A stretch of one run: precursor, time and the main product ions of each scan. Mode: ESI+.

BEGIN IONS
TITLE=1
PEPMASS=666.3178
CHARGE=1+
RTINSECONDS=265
457.1951 999
456.1881 904
266.0856 794
265.0793 592
455.1847 289
267.0911 268
284.0940 247
192.0943 218
210.1277 190
458.1979 168
248.0770 165
439.1562 144
193.1016 128
412.1736 121
END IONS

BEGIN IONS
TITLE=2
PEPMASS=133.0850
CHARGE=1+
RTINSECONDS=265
84.9596 999
102.9701 149
120.9807 34
END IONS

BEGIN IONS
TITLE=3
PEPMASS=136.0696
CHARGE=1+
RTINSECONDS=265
120.0761 999
121.0829 719
136.0659 432
84.9593 429
104.9630 321
118.0732 303
109.0944 270
91.0542 261
85.9629 251
119.0684 243
134.0903 231
133.0843 144
86.9544 140
END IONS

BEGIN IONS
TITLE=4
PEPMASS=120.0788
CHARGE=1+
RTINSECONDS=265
84.9596 999
102.9697 62
111.0227 58
88.9525 36
97.0077 32
94.0726 32
104.9477 24
END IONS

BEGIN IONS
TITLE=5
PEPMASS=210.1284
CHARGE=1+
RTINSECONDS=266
192.0954 999
193.1015 499
150.0849 404
191.0892 265
151.0912 210
149.0789 110
148.1052 69
163.1173 51
164.1233 43
122.0899 37
210.1280 37
147.0981 27
192.1362 26
174.0865 26
END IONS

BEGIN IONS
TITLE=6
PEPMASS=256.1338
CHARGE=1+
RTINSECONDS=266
150.0850 999
242.9288 689
151.0912 512
208.1118 257
196.9199 200
84.9594 182
214.9325 172
216.9131 144
124.0919 139
200.9182 135
162.1086 135
135.0968 132
241.9277 100
256.1328 99
END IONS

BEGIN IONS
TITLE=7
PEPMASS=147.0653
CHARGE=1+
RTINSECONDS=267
88.0754 999
84.9592 617
147.0614 455
120.0891 406
119.0678 332
120.0762 213
96.9378 205
132.9578 201
90.9472 183
91.0554 172
END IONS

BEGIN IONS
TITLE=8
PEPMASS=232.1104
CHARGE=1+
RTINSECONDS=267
232.1109 999
183.9122 380
217.9516 207
201.9230 183
187.0275 143
215.0858 127
219.0242 122
199.9431 107
214.0786 97
84.9601 94
174.1283 92
218.9467 85
96.0051 80
172.9508 77
END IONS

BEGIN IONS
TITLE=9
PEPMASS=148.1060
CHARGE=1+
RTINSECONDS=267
84.9596 999
148.1059 215
102.9701 146
111.0234 74
121.0834 43
125.0024 40
120.9808 38
88.0753 31
121.0273 29
97.0076 28
106.9917 26
139.0185 20
END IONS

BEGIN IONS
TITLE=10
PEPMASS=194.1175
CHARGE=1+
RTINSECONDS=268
84.9596 999
194.1150 551
152.0939 365
135.0440 193
102.9699 170
148.9752 140
163.0031 122
151.0907 111
147.9657 109
165.9762 68
103.9393 62
134.9943 57
150.1161 57
144.9931 54
END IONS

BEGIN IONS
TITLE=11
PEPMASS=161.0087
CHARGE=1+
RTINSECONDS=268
159.0134 999
146.9941 818
161.0102 566
115.0145 440
96.9376 420
132.9566 408
129.0310 362
114.9481 299
116.9652 261
146.9734 254
132.9815 176
127.0351 168
92.9497 157
147.0227 148
END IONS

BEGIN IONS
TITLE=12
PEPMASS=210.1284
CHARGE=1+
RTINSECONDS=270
192.0954 999
150.0850 473
193.1013 460
191.0891 260
151.0910 220
149.0788 135
148.1057 73
163.1167 53
164.1226 48
149.1113 35
122.0898 35
136.1058 34
173.0788 27
194.1042 21
END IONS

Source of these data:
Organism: Mus musculus
Acquired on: Q Exactive HF
Sample: material: pancreatic islets
Dataset: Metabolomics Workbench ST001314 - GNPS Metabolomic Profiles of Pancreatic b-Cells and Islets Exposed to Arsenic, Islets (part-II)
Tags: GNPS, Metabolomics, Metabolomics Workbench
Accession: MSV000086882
